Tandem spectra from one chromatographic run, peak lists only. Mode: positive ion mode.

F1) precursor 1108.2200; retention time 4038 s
554.613 / 100
555.616 / 72
553.610 / 64
556.618 / 17
552.607 / 15
297.333 / 5
1079.190 / 3
296.331 / 3
298.332 / 3
654.481 / 3
247.250 / 3
357.418 / 2
754.045 / 2
285.254 / 2
303.230 / 2
774.284 / 2
338.187 / 2

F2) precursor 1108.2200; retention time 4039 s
554.817 / 100
555.801 / 74
553.817 / 71
556.791 / 18
552.850 / 17

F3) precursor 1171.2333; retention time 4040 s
583.664 / 100
1153.373 / 61
1139.398 / 61
584.665 / 56
618.819 / 50
612.821 / 33
552.986 / 30
554.873 / 29
568.656 / 25
603.841 / 25
1069.297 / 24
542.587 / 20
514.625 / 20
585.828 / 18
579.897 / 17
620.016 / 17
586.620 / 16
566.905 / 15
1154.500 / 14
919.933 / 14
1136.295 / 14
567.682 / 13
999.335 / 12
560.747 / 12
610.776 / 11
633.865 / 11
580.956 / 11
1070.537 / 11
582.560 / 10
540.677 / 10
608.781 / 10
598.598 / 10
886.805 / 9
532.698 / 9
578.796 / 9
1068.041 / 9

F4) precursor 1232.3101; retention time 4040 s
680.726 / 100
552.606 / 64
296.330 / 12
662.716 / 9
352.395 / 7
368.385 / 6
679.706 / 3
430.275 / 3
641.592 / 2
1079.342 / 2
220.125 / 2
409.476 / 2
531.845 / 2
234.741 / 2
231.812 / 2
287.167 / 2
187.223 / 2
471.473 / 2

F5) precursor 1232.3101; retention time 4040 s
681.006 / 100
680.007 / 21
552.839 / 14
679.004 / 9

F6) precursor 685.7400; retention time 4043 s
554.613 / 100
553.610 / 37
132.138 / 17
133.141 / 6
552.606 / 5

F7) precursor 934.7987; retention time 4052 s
917.122 / 100
884.087 / 67
900.130 / 59
916.227 / 48
552.819 / 23
918.072 / 20
617.746 / 20
605.868 / 20
882.117 / 18
794.028 / 14
652.809 / 14
551.813 / 13
615.811 / 13
878.101 / 12
875.180 / 12
899.206 / 12
577.781 / 11
877.272 / 10
874.256 / 10
643.885 / 10
860.346 / 10
603.809 / 9
847.167 / 9
651.728 / 9
579.788 / 8
601.938 / 8
854.090 / 8
879.054 / 7
861.182 / 7
903.243 / 7
876.077 / 7
578.761 / 7
902.197 / 6
855.983 / 6
772.273 / 6
633.849 / 6

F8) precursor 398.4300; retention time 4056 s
328.357 / 100
300.325 / 82
398.435 / 10
282.315 / 4
310.346 / 3

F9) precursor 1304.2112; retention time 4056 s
1287.572 / 100
552.896 / 73
752.928 / 73
754.075 / 71
1193.462 / 43
702.000 / 39
981.047 / 37
728.862 / 35
700.693 / 31
1288.348 / 31
1261.263 / 23
740.925 / 22
553.922 / 21
658.296 / 21
715.898 / 19
761.949 / 19
647.887 / 18
1117.323 / 18
638.741 / 18
1040.078 / 18
1027.279 / 17
702.975 / 17
718.721 / 17
1277.264 / 17
636.809 / 16
1146.373 / 16
463.533 / 16
880.297 / 15
666.756 / 15
367.651 / 15
940.194 / 14
604.856 / 13
1246.330 / 13
568.869 / 12
1286.947 / 12
1161.172 / 12

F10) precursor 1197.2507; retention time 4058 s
1179.317 / 100
635.628 / 84
610.687 / 69
636.760 / 40
568.657 / 39
1137.630 / 34
620.690 / 30
612.732 / 30
584.664 / 28
645.037 / 28
1165.481 / 27
1015.299 / 27
567.697 / 27
583.690 / 27
592.849 / 26
638.713 / 25
861.036 / 25
407.420 / 24
552.911 / 22
1037.500 / 22
571.885 / 22
648.887 / 22
611.466 / 21
608.781 / 21
862.644 / 20
1135.582 / 20
537.964 / 20
1059.578 / 20
646.168 / 20
594.522 / 19
1138.332 / 19
953.309 / 18
582.881 / 18
540.797 / 18
444.715 / 18
1177.236 / 17

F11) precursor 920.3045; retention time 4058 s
221.084 / 100
225.042 / 99
149.044 / 72
239.094 / 63
299.061 / 48
281.051 / 29
295.102 / 27
222.084 / 27
226.042 / 25
167.055 / 20
240.095 / 19
300.061 / 15
146.982 / 11
355.069 / 10
737.634 / 9
296.103 / 9
282.051 / 9
150.043 / 8
369.122 / 7
356.073 / 6
370.121 / 6
227.023 / 5
313.110 / 5
359.024 / 5
360.033 / 4
184.072 / 4
168.054 / 3
553.608 / 3
593.393 / 3
445.403 / 3
808.151 / 3
133.161 / 3
106.087 / 3
520.924 / 3
145.995 / 3
555.107 / 2

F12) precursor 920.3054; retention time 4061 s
221.084 / 100
225.042 / 93
239.094 / 62
149.045 / 57
299.061 / 51
295.102 / 29
281.050 / 29
167.055 / 20
355.069 / 13
369.121 / 10
313.113 / 6
227.022 / 4
209.011 / 4
285.009 / 4
146.981 / 4
207.032 / 4
359.028 / 3
552.608 / 2

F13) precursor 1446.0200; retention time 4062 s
871.781 / 100
853.755 / 62
1427.775 / 27
843.730 / 13
1385.709 / 11
1428.886 / 11
867.794 / 10
894.187 / 10
869.886 / 9
1192.145 / 9
1419.327 / 9
899.666 / 8
986.789 / 8
1268.664 / 8
764.046 / 8
1333.476 / 8
1357.583 / 7
869.053 / 7
1186.255 / 7
893.308 / 7
1284.567 / 7
1330.782 / 6
549.690 / 6
995.397 / 6
863.164 / 6
968.242 / 6
884.724 / 6
870.992 / 6
956.097 / 6
839.876 / 5
336.654 / 5
1002.319 / 5
849.754 / 5
1087.164 / 5
858.886 / 5
855.797 / 5

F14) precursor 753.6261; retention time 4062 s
641.503 / 100
697.565 / 34
585.442 / 14
753.624 / 5

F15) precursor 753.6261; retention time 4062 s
697.812 / 100
697.116 / 15
641.747 / 11
698.577 / 7

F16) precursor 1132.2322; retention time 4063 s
580.877 / 100
552.880 / 62
527.595 / 31
1114.318 / 8
579.912 / 5
545.724 / 4
578.941 / 4
528.740 / 3
571.684 / 3
529.599 / 3
553.972 / 3
554.812 / 3
879.993 / 3
534.863 / 3
570.628 / 3
502.885 / 2
556.001 / 2
517.706 / 2
568.681 / 2
334.023 / 2

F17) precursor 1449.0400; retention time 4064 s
873.866 / 100
872.718 / 70
876.848 / 60
871.654 / 49
847.819 / 46
575.791 / 42
1431.603 / 38
825.656 / 38
899.826 / 34
850.454 / 31
1430.847 / 30
901.746 / 29
602.807 / 28
1143.115 / 27
845.858 / 27
601.708 / 26
792.908 / 24
1089.698 / 24
846.914 / 23
1060.705 / 23
845.136 / 21
1110.572 / 20
861.062 / 18
1111.337 / 18
1389.349 / 17
1085.326 / 16
604.153 / 13
896.880 / 13
875.715 / 13
663.845 / 13
1402.337 / 13
1413.969 / 13
856.620 / 13
888.098 / 11
1209.299 / 11
699.466 / 11

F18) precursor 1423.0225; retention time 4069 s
848.781 / 100
847.801 / 99
849.879 / 65
850.690 / 56
1405.520 / 39
575.800 / 35
822.706 / 35
573.747 / 35
875.780 / 30
1404.454 / 25
547.625 / 25
876.853 / 22
820.928 / 20
870.990 / 19
548.634 / 15
574.978 / 15
827.813 / 14
1334.732 / 14
576.730 / 13
821.818 / 13
552.875 / 12
1087.418 / 12
1362.538 / 12
1293.025 / 11
892.801 / 11
1005.320 / 11
879.024 / 11
1363.589 / 11
845.753 / 10
875.135 / 10
836.784 / 10
603.802 / 10
991.428 / 10
873.851 / 10
1171.312 / 9
1155.258 / 9

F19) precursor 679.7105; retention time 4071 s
679.714 / 100
662.678 / 60
284.294 / 13
312.325 / 12
368.388 / 8
266.284 / 6
294.315 / 6
396.419 / 5
352.393 / 4
644.667 / 3
302.305 / 3
356.388 / 2
330.336 / 2
661.700 / 2
95.085 / 2
217.122 / 1
109.101 / 1
353.395 / 1
367.377 / 1

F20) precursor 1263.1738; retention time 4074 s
552.814 / 100
1245.597 / 64
660.760 / 45
710.968 / 44
1203.432 / 35
702.724 / 32
712.108 / 32
710.077 / 30
657.996 / 26
417.514 / 25
940.649 / 23
603.778 / 23
1189.481 / 22
1207.383 / 21
889.178 / 19
677.887 / 18
650.534 / 18
659.763 / 17
1131.307 / 16
678.837 / 16
658.705 / 15
899.871 / 15
925.016 / 15
1059.563 / 14
662.745 / 13
983.156 / 13
685.743 / 13
727.813 / 13
661.581 / 13
506.605 / 13
605.716 / 12
844.008 / 12
617.718 / 12
688.659 / 11
686.716 / 11
308.282 / 11

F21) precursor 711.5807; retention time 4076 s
599.458 / 100
655.520 / 31
543.395 / 11
711.585 / 4
580.638 / 2

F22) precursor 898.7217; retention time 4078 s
184.148 / 100
881.154 / 74
880.119 / 51
785.859 / 30
613.843 / 26
615.803 / 24
614.769 / 24
713.896 / 22
787.015 / 18
502.507 / 15
616.776 / 11
842.282 / 9
839.139 / 8
853.061 / 8
185.013 / 7
557.653 / 6
642.896 / 6
841.240 / 6
882.059 / 6
838.239 / 5
603.916 / 5
779.136 / 5
641.843 / 5
840.453 / 4
758.135 / 4
780.085 / 4
863.203 / 4
854.113 / 4
716.035 / 4
851.964 / 4
646.244 / 4
843.319 / 4
634.850 / 3
558.730 / 3
824.162 / 3
856.312 / 3

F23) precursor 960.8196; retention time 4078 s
926.084 / 100
910.079 / 92
943.172 / 77
944.190 / 71
908.143 / 31
942.195 / 27
605.782 / 22
925.197 / 19
641.750 / 19
924.210 / 17
643.814 / 17
900.198 / 9
927.104 / 9
577.749 / 8
901.252 / 8
669.806 / 8
903.101 / 7
898.172 / 5
902.211 / 5
606.753 / 5
607.905 / 4
625.783 / 4
623.753 / 4
905.190 / 4
904.159 / 4
812.114 / 4
661.688 / 4
627.862 / 4
873.964 / 4
631.783 / 4
828.037 / 4
885.318 / 3
761.022 / 3
789.170 / 3
659.854 / 3
911.137 / 3

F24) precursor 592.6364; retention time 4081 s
574.797 / 100
494.759 / 31
562.817 / 29
575.779 / 23
573.795 / 14

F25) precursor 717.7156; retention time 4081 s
699.962 / 100
661.854 / 52
698.957 / 27
660.871 / 18
671.960 / 17
681.942 / 8
576.755 / 8
700.919 / 8
660.124 / 8
657.927 / 6
685.954 / 5
658.948 / 4
643.920 / 4
433.686 / 3
685.079 / 3
475.674 / 2
587.881 / 2
688.039 / 2
670.020 / 2
657.004 / 2
674.032 / 2
681.075 / 2
641.957 / 2

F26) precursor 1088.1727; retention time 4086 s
501.527 / 100
1070.407 / 21
552.874 / 20
536.775 / 13
529.546 / 6
948.144 / 6
503.554 / 6
1028.365 / 5
473.533 / 5
765.814 / 5
1069.779 / 4
749.924 / 4
822.021 / 4
486.533 / 4
421.518 / 4
527.658 / 4
1030.192 / 3
1025.252 / 3
823.921 / 3
805.903 / 3
403.497 / 3
524.884 / 3
1058.256 / 3
487.368 / 3
500.555 / 2
538.598 / 2
564.915 / 2
512.539 / 2
476.742 / 2
764.856 / 2
1071.298 / 2
475.486 / 2
748.914 / 2
956.300 / 2
604.788 / 2
528.714 / 2

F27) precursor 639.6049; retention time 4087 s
201.190 / 100
622.847 / 33
173.200 / 31
202.161 / 23
219.215 / 9
621.945 / 9
145.148 / 8
174.174 / 8
243.251 / 6
158.178 / 6

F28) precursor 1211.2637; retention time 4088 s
624.644 / 100
1193.465 / 99
623.659 / 53
873.137 / 49
622.639 / 42
608.669 / 42
650.681 / 41
652.736 / 34
598.730 / 34
625.658 / 33
577.792 / 32
626.759 / 31
1083.538 / 23
600.965 / 22
1153.615 / 22
621.631 / 22
649.857 / 21
1037.405 / 20
1152.468 / 20
607.825 / 19
971.193 / 19
609.713 / 18
611.699 / 17
1122.346 / 17
887.649 / 16
1151.379 / 16
1135.737 / 16
1203.290 / 16
1155.380 / 15
1175.207 / 14
1005.194 / 13
948.908 / 13
714.275 / 13
1150.279 / 12
1119.393 / 12
944.864 / 12

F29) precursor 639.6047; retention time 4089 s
201.158 / 100
621.828 / 43
173.142 / 30
620.856 / 27
622.884 / 10
145.111 / 8
604.809 / 7
158.066 / 6
219.121 / 6
436.669 / 5
201.936 / 5

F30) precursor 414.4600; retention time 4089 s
356.666 / 100
359.257 / 20

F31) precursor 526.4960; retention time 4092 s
511.693 / 100

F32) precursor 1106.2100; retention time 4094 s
553.609 / 100
552.606 / 53
554.613 / 49
296.330 / 3

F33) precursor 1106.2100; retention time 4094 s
553.792 / 100
554.769 / 52
552.808 / 49

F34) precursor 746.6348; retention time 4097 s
184.073 / 100
605.547 / 5
445.331 / 4
123.117 / 4
97.101 / 4
111.117 / 3
109.101 / 3
728.798 / 2
95.085 / 2
552.597 / 2

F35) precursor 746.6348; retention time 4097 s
552.832 / 100
728.981 / 64
605.781 / 39
727.989 / 18
607.749 / 17
184.085 / 12
647.012 / 4
729.916 / 4
687.009 / 4
715.057 / 3
690.979 / 3
184.788 / 3
710.981 / 2
619.052 / 2
688.920 / 2
614.884 / 2

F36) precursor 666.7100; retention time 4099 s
648.872 / 100
631.856 / 91
649.867 / 44
647.902 / 29
630.890 / 22
594.891 / 16
610.695 / 16
595.884 / 14
605.912 / 14
613.924 / 14
632.935 / 11
203.223 / 8
606.863 / 7
608.812 / 7
590.845 / 6
620.902 / 5
310.380 / 4
609.749 / 4
607.797 / 4
175.165 / 4
622.907 / 4
605.014 / 4
592.901 / 4
635.893 / 3
591.969 / 3
578.812 / 3
548.873 / 3
204.185 / 3
602.774 / 3
634.876 / 2
629.886 / 2
553.196 / 2
323.683 / 2
562.936 / 2
619.963 / 2

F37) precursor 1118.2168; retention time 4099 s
552.606 / 100
567.626 / 95
566.622 / 93
553.610 / 86
300.326 / 8
296.331 / 7
301.329 / 2

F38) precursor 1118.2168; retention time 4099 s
566.876 / 100
567.854 / 93
552.848 / 83
553.856 / 80
1101.369 / 3
568.808 / 3
554.875 / 3

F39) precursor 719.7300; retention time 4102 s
662.864 / 100
663.856 / 55
701.948 / 47
700.956 / 26
661.902 / 13
578.752 / 13
702.939 / 7
659.923 / 5
684.024 / 4
692.008 / 3
687.988 / 3
687.036 / 3
660.990 / 3
184.105 / 3
674.062 / 3
659.057 / 3
593.798 / 2
645.942 / 2

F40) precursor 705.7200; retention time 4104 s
687.936 / 100
687.016 / 35
688.970 / 20
669.928 / 10
645.928 / 8
647.831 / 7
184.197 / 6
550.889 / 5
673.961 / 5
646.985 / 5
678.020 / 4
649.757 / 4
579.599 / 4
618.008 / 3
648.944 / 3
670.975 / 3
663.260 / 3
645.000 / 3
591.785 / 3
629.875 / 3
438.187 / 3
661.006 / 2
664.031 / 2
671.992 / 2
607.860 / 2

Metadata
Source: Homo sapiens
Mass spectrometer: LTQ Orbitrap Velos
Material: primary human airway epithelial cells
Time: 12 h
Method: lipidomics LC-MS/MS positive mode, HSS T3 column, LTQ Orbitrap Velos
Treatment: mock infection
Dataset: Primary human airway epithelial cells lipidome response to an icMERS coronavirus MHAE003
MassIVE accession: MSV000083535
